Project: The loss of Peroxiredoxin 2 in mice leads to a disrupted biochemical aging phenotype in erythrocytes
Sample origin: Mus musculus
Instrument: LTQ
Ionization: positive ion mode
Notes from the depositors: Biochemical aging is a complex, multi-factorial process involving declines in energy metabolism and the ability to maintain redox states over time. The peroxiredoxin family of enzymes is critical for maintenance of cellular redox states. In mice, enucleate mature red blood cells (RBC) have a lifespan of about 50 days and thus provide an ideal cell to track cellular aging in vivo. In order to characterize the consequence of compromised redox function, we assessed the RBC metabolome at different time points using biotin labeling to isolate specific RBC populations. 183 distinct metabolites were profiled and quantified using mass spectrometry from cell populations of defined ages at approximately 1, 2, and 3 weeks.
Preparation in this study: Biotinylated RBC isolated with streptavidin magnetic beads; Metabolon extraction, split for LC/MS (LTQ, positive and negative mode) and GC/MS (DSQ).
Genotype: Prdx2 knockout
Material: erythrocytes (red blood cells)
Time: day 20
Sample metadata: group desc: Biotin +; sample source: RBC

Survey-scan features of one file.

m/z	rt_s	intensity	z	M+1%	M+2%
680.5	38	2.4e4	-	-	-
590.7	38	2.1e4	-	-	-
448.8	38	2.0e4	-	-	-
726.5	38	2.0e4	-	-	-
641.6	38	2.0e4	-	-	-
790.5	38	1.9e4	-	-	-
612.5	38	1.9e4	-	-	-
572.8	38	1.8e4	-	-	-
557.5	38	1.7e4	-	-	-
229.1	38	1.7e4	-	-	-
550.6	38	1.7e4	-	-	-
824.5	38	1.5e4	-	-	-
571.3	38	1.5e4	-	-	-
764.5	38	1.5e4	-	-	-
572.3	38	1.5e4	-	-	-
520.4	38	1.4e4	-	-	-
526.7	38	1.4e4	-	-	-
862.2	38	1.3e4	-	-	-
987.5	38	1.2e4	-	-	-
898.4	38	1.2e4	-	-	-
856.1	38	1.1e4	-	-	-
696.7	38	1.1e4	-	-	-
697.3	38	1.1e4	-	-	-
660.8	38	1.0e4	-	-	-
729.6	38	9.8e3	-	-	-
653.0	38	9.7e3	-	-	-
636.4	39	6.2e4	-	-	-
416.7	39	5.1e4	-	-	-
384.7	39	4.7e4	-	-	-
236.2	39	4.7e4	-	-	-
484.7	39	4.5e4	-	-	-
688.5	39	4.1e4	1	28	-
536.7	39	3.9e4	-	-	-
584.7	39	3.8e4	-	-	-
756.6	39	3.7e4	-	-	-
588.4	39	3.7e4	-	-	-
279.0	39	3.5e4	-	-	-
442.7	39	3.4e4	-	-	-
604.7	39	3.3e4	1	36	-
815.6	39	3.0e4	-	-	-
808.6	39	2.9e4	-	-	-
825.5	39	2.9e4	1	62	-
555.5	39	2.9e4	-	-	-
720.5	39	2.8e4	-	-	-
749.7	39	2.7e4	-	-	-
589.4	39	2.7e4	-	-	-
154.2	39	2.7e4	-	-	-
708.7	39	2.6e4	-	-	-
516.7	39	2.5e4	-	-	-
591.7	39	2.5e4	-	-	-
594.6	39	2.3e4	1	44	-
418.4	39	2.3e4	-	-	-
608.4	39	2.2e4	-	-	-
791.6	39	2.2e4	-	-	-
444.6	39	2.0e4	-	-	-
538.7	39	2.0e4	1	49	-
541.5	39	1.9e4	-	-	-
830.8	39	1.8e4	-	-	-
794.4	39	1.8e4	-	-	-
570.5	39	1.7e4	-	-	-
863.5	39	1.7e4	-	-	-
722.7	39	1.7e4	-	-	-
679.7	39	1.7e4	-	-	-
719.6	39	1.7e4	-	-	-
746.5	39	1.5e4	-	-	-
712.8	39	1.5e4	-	-	-
744.6	39	1.5e4	-	-	-
770.6	39	1.4e4	-	-	-
482.7	39	1.3e4	-	-	-
470.2	39	1.3e4	-	-	-
772.4	39	1.3e4	-	-	-
873.4	39	1.3e4	-	-	-
559.3	39	1.2e4	-	-	-
335.1	39	1.2e4	-	-	-
621.3	39	1.1e4	-	-	-
508.3	39	9.5e3	-	-	-
165.0	39	7.0e4	-	-	-
143.1	39	6.8e4	-	-	-
316.8	39	6.7e4	-	-	-
246.2	39	5.6e4	-	-	-
113.0	39	4.4e4	-	-	-
136.3	39	4.3e4	-	-	-
249.0	39	4.1e4	-	-	-
198.1	39	4.1e4	-	-	-
235.0	39	4.0e4	-	-	-
156.1	39	3.4e4	-	-	-
115.2	39	3.3e4	-	-	-
161.1	39	2.7e4	-	-	-
213.2	39	2.4e4	-	-	-
307.0	39	2.4e4	-	-	-
302.8	39	2.3e4	1	27	-
544.8	39	2.2e4	-	-	-
348.7	39	2.2e4	-	-	-
500.5	39	1.9e4	-	-	-
237.2	39	1.8e4	-	-	-
504.5	39	1.8e4	-	-	-
386.8	39	1.8e4	-	-	-
402.7	39	1.7e4	-	-	-
523.8	39	1.4e4	-	-	-
486.8	39	1.4e4	-	-	-
522.4	39	1.2e4	-	-	-
654.5	39	1.2e4	-	-	-
434.4	39	1.1e4	-	-	-
350.9	39	1.1e4	-	-	-
728.8	39	1.1e4	-	-	-
812.3	39	9.4e3	-	-	-
164.1	40	2.1e4	-	-	-
128.1	40	2.1e4	-	-	-
292.9	40	1.4e4	-	-	-
263.1	40	1.1e4	-	-	-
126.1	40	3.9e4	-	-	-
197.1	40	3.8e4	-	-	-
130.3	40	3.8e4	-	-	-
346.0	40	1.7e4	-	-	-
383.7	40	7.0e4	-	-	-
209.1	40	5.5e4	-	-	-
277.0	40	5.3e4	-	-	-
216.1	40	4.6e4	-	-	-
228.1	40	3.5e4	-	-	-
411.8	40	3.2e4	-	-	-
278.3	40	1.9e4	-	-	-
309.1	40	1.8e4	-	-	-
224.1	40	1.5e4	-	-	-
275.9	40	1.1e4	-	-	-
131.0	41	6.8e4	-	-	-
268.1	41	6.5e4	1	28	-
472.0	41	6.4e4	-	-	-
412.7	41	4.0e4	-	-	-
225.2	41	3.6e4	-	-	-
134.1	41	2.1e4	-	-	-
337.1	41	1.4e4	-	-	-
401.3	41	9.4e3	-	-	-
338.2	41	7.9e4	-	-	-
162.2	41	7.4e4	-	-	-
471.4	41	3.4e4	-	-	-
354.5	41	2.6e4	-	-	-
184.1	41	2.4e4	-	-	-
212.2	41	1.6e4	-	-	-
233.1	41	1.3e4	-	-	-
373.2	42	7.3e4	-	-	-
219.2	42	6.8e4	-	-	-
248.1	42	5.5e4	-	-	-
372.0	42	3.6e4	-	-	-
354.9	42	3.5e4	-	-	-
101.2	42	1.9e4	-	-	-
196.1	42	1.5e4	-	-	-
121.2	42	6.0e4	-	-	-
252.2	42	1.5e4	-	-	-
283.1	42	1.0e4	-	-	-
345.9	43	1.7e4	-	-	-
159.1	43	4.4e4	-	-	-
113.1	43	1.8e4	-	-	-
146.2	44	3.7e4	-	-	-
325.4	44	1.0e4	-	-	-
138.1	44	4.9e4	-	-	-
455.0	45	4.3e4	1	11	8
323.1	45	3.0e4	-	-	-
324.3	45	2.6e4	-	-	-
454.1	45	1.1e4	-	-	-
378.3	45	9.5e3	-	-	-
379.2	45	2.7e4	1	13	18
162.1	46	6.8e4	-	-	-
310.1	46	1.7e4	-	-	-
370.4	46	2.4e4	-	-	-
255.1	46	1.6e4	-	-	-
272.1	46	1.1e4	-	-	-
277.1	47	1.3e4	-	-	-
369.3	47	5.2e4	-	-	-
190.1	47	1.3e4	-	-	-
371.0	48	6.7e4	-	-	-
144.2	48	4.3e4	-	-	-
246.1	49	3.3e4	-	-	-
346.0	49	1.0e4	-	-	-
175.2	50	3.6e4	-	-	-
314.1	50	9.8e3	-	-	-
269.1	51	2.9e4	1	23	-
292.0	51	1.4e4	-	-	-
309.0	51	1.0e4	-	-	-
336.1	53	3.0e4	-	-	-
394.4	53	2.8e4	-	-	-
306.1	54	6.2e4	1	20	9
278.2	54	1.7e4	-	-	-
248.1	55	1.8e4	-	-	-
276.1	56	4.6e4	-	-	-
249.1	56	2.1e4	-	-	-
330.0	57	1.1e4	-	-	-
257.2	58	9.9e3	-	-	-
146.1	58	1.7e4	-	-	-
241.1	59	2.5e4	-	-	-
162.1	60	4.2e4	-	-	-
202.0	60	2.9e4	-	-	-
224.1	60	2.8e4	-	-	-
218.1	60	2.1e4	-	-	-
240.1	60	1.4e4	-	-	-
133.1	60	2.8e4	-	-	-
256.1	60	1.3e4	-	-	-
337.0	60	1.0e4	-	-	-
484.3	61	2.5e4	1	25	10
212.1	61	1.5e4	-	-	-
239.1	61	1.1e4	-	-	-
130.1	62	7.1e4	-	-	-
428.0	62	1.7e4	1	21	17
409.1	63	2.2e4	1	25	-
526.9	63	1.5e4	1	21	9
303.7	65	3.6e4	-	-	-
370.3	65	1.9e4	-	-	-
425.9	65	9.8e3	-	-	-
445.0	65	9.5e3	-	-	-
229.8	66	5.2e4	-	-	-
192.1	66	3.9e4	-	-	-
563.7	66	3.7e4	1	51	11
356.9	66	3.2e4	1	24	28
208.0	66	2.7e4	-	-	-
368.0	66	9.5e3	-	-	-
305.1	66	9.5e3	-	-	-
158.2	66	3.5e4	-	-	-
276.0	66	1.3e4	-	-	-
271.0	66	1.2e4	-	-	-
282.9	66	1.1e4	-	-	-
247.1	67	3.5e4	-	-	-
279.9	67	3.5e4	-	-	-
108.2	67	1.9e4	-	-	-
265.8	67	1.4e4	-	-	-
267.2	67	1.0e4	-	-	-
212.1	67	3.9e4	-	-	-
221.9	67	3.2e4	-	-	-
253.2	67	1.8e4	-	-	-
321.9	67	1.5e4	-	-	-
259.2	67	1.1e4	-	-	-
191.0	68	3.9e4	-	-	-
286.9	68	3.0e4	-	-	-
381.6	68	2.9e4	-	-	-
360.0	68	2.3e4	-	-	-
484.5	68	2.2e4	-	-	-
509.8	68	1.9e4	-	-	-
580.1	68	1.7e4	-	-	-
243.2	68	1.7e4	-	-	-
405.4	68	1.6e4	-	-	-
341.9	68	1.3e4	-	-	-
363.0	68	1.0e4	-	-	-
212.9	68	5.4e4	-	-	-
175.1	68	4.3e4	-	-	-
546.7	68	4.1e4	1	30	-
302.0	68	1.7e4	-	-	-
403.9	68	1.3e4	-	-	-
303.0	68	3.9e4	-	-	-
342.7	68	1.2e4	-	-	-
235.3	68	1.1e4	-	-	-
364.1	69	2.7e4	-	-	-
290.1	69	1.5e4	-	-	-
923.7	69	3.0e4	-	-	-
285.2	69	1.3e4	-	-	-
325.3	69	1.1e4	-	-	-
652.9	69	9.7e3	-	-	-
251.1	70	3.5e4	-	-	-
113.2	70	2.0e4	-	-	-
252.1	70	1.4e4	-	-	-
656.0	70	2.9e4	-	-	-
330.0	70	2.3e4	-	-	-
292.2	70	2.0e4	1	29	-
227.1	70	1.1e4	-	-	-
443.7	71	3.3e4	1	39	19
289.1	71	1.2e4	-	-	-
273.1	71	1.1e4	-	-	-
112.2	71	1.3e4	-	-	-
412.1	71	9.6e3	-	-	-
526.9	71	9.4e3	-	-	-
159.1	71	1.9e4	-	-	-
238.0	71	1.0e4	-	-	-
134.3	72	2.2e4	-	-	-
126.1	72	2.8e4	-	-	-
224.0	72	2.7e4	-	-	-
373.0	72	1.4e4	-	-	-
244.1	72	1.1e4	-	-	-
744.0	73	1.6e4	-	-	-
428.1	73	1.6e4	1	25	-
215.1	73	1.6e4	-	-	-
111.1	73	9.4e3	-	-	-
471.2	74	9.5e3	1	29	-
506.3	74	1.1e4	-	-	-
683.0	74	9.4e3	1	38	-
686.0	74	1.5e4	1	29	-
374.1	74	1.5e4	-	-	-
690.5	74	1.3e4	-	-	-
404.2	75	2.0e4	-	-	-
354.2	75	1.6e4	-	-	-
382.1	75	9.6e3	-	-	-
383.1	75	3.2e4	1	17	19
247.1	75	2.0e4	-	-	-
259.1	75	1.0e4	-	-	-
209.9	76	6.5e4	1	23	28
193.1	76	1.7e4	-	-	-
158.2	76	1.6e4	-	-	-
352.2	76	1.4e4	-	-	-
370.3	76	1.3e4	-	-	-
172.2	76	1.9e4	-	-	-
255.1	76	1.1e4	-	-	-
205.1	76	3.9e4	-	-	-
121.1	76	3.9e4	-	-	-
344.1	76	3.7e4	1	29	-
208.0	76	2.1e4	-	-	-
179.1	76	1.9e4	-	-	-
160.1	76	1.4e4	-	-	-
239.1	76	1.3e4	-	-	-
366.1	77	1.5e4	-	-	-
367.1	77	9.5e3	1	39	-
276.1	77	1.9e4	-	-	-
168.1	78	5.2e4	-	-	-
360.1	78	4.1e4	1	22	8
145.1	78	4.1e4	-	-	-
470.1	78	4.1e4	1	22	11
235.0	78	3.4e4	-	-	-
206.1	78	1.7e4	-	-	-
237.1	78	1.2e4	-	-	-
130.1	79	5.9e4	-	-	-
278.5	79	2.5e4	-	-	-
213.0	79	2.2e4	-	-	-
194.0	79	2.0e4	-	-	-
132.1	79	1.8e4	-	-	-
236.0	79	1.2e4	-	-	-
138.2	79	4.3e4	-	-	-
274.1	79	2.9e4	1	23	-
336.0	79	1.6e4	-	-	-
219.1	79	1.3e4	-	-	-
314.1	79	1.6e4	-	-	-
162.1	79	1.5e4	-	-	-
413.0	79	1.1e4	-	-	-
276.1	80	2.7e4	-	-	-
216.1	80	1.5e4	-	-	-
410.1	80	1.0e4	-	-	-
198.0	80	6.2e4	-	-	-
291.9	80	4.2e4	-	-	-
424.1	80	2.7e4	1	11	-
246.0	80	1.8e4	-	-	-
402.4	80	1.3e4	-	-	-
339.1	80	1.3e4	-	-	-
385.8	80	1.1e4	-	-	-
319.2	80	9.7e3	-	-	-
353.9	80	9.6e3	-	-	-
407.0	80	9.4e3	-	-	-
704.8	81	6.2e4	-	-	-
922.0	81	3.6e4	-	-	-
373.9	81	2.5e4	-	-	-
579.4	81	2.4e4	-	-	-
397.0	81	2.4e4	-	-	-
366.0	81	2.1e4	-	-	-
327.3	81	1.5e4	-	-	-
390.0	81	1.5e4	-	-	-
339.8	81	1.4e4	-	-	-
384.3	81	1.3e4	-	-	-
625.3	81	1.3e4	-	-	-
337.2	81	1.2e4	-	-	-
312.5	81	1.1e4	-	-	-
299.1	81	1.1e4	-	-	-
368.0	81	9.8e3	-	-	-
400.4	81	3.0e4	-	-	-
401.6	81	2.7e4	-	-	-
355.2	81	2.4e4	-	-	-
797.2	81	2.4e4	-	-	-
326.3	81	2.3e4	-	-	-
370.3	81	1.9e4	-	-	-
732.0	81	1.8e4	-	-	-
710.8	81	1.4e4	-	-	-
851.7	81	1.4e4	-	-	-
666.0	81	1.3e4	-	-	-
335.2	81	1.3e4	-	-	-
382.4	81	1.2e4	-	-	-
378.6	81	1.1e4	-	-	-
334.5	81	1.1e4	-	-	-
318.1	81	9.8e3	-	-	-
182.1	81	5.9e4	-	-	-
400.0	81	4.3e4	-	-	-
333.4	81	2.7e4	-	-	-
319.8	81	2.3e4	-	-	-
375.4	81	1.5e4	1	25	-
667.1	81	1.4e4	1	49	-
445.0	81	1.3e4	-	-	-
337.7	81	1.2e4	-	-	-
580.1	81	1.1e4	-	-	-
359.3	82	4.0e4	-	-	-
104.1	83	1.6e4	-	-	-
344.2	83	1.5e4	-	-	-
329.1	83	2.1e4	-	-	-
380.1	83	1.8e4	-	-	-
262.1	83	1.7e4	-	-	-
775.2	83	1.6e4	-	-	-
210.9	84	1.5e4	-	-	-
222.0	84	1.4e4	-	-	-
228.1	84	1.0e4	-	-	-
232.0	84	1.7e4	-	-	-
238.1	84	1.5e4	-	-	-
411.1	84	9.8e3	-	-	-
164.0	85	3.0e4	-	-	-
328.1	85	1.9e4	-	-	-
226.1	85	1.8e4	-	-	-
233.2	85	1.7e4	-	-	-
191.1	85	1.3e4	-	-	-
205.1	85	3.7e4	-	-	-
218.1	85	3.0e4	-	-	-
366.2	85	1.4e4	-	-	-
